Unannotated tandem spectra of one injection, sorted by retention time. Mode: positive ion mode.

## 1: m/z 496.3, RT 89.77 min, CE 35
184.0 41
478.3 100

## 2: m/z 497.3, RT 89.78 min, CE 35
184.0 67
185.0 10
478.4 82
479.3 100

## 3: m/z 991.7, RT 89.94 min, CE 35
478.4 42
496.3 100
510.3 8
599.4 9
932.4 3

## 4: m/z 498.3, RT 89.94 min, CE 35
184.0 24
185.0 10
186.1 9
478.4 4
479.6 23
480.4 100

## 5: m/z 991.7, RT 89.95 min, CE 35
478.3 36
479.4 16
496.3 100
497.3 31
510.3 9
511.4 2
599.3 11
600.4 2

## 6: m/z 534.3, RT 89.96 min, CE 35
184.1 12
436.5 4
475.2 100
476.4 2
489.3 2
498.1 3
511.4 4
516.3 20
517.9 2
525.0 2

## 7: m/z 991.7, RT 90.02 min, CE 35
478.4 41
496.3 100
510.3 5
599.3 8

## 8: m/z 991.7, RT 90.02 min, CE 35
478.3 31
479.5 7
496.3 100
497.4 17
510.4 7
599.3 11
600.3 3

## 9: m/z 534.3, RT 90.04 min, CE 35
184.0 5
475.3 100
488.3 3
516.2 22
517.3 3

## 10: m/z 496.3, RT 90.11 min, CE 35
184.0 36
478.3 100

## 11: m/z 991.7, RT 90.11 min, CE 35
478.4 37
496.3 100
510.4 7
599.3 8

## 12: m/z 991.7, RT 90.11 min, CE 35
478.4 44
479.4 11
496.3 100
497.4 30
510.3 6
511.3 2
599.2 9
600.3 3
933.6 2

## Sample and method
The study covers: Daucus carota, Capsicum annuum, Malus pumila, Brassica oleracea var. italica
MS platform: LTQ-FT (Thermo Fisher Scientific)
Run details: tissue: root; isolate: KDRI2022_SE62_KP003; organism: Daucus carota
Data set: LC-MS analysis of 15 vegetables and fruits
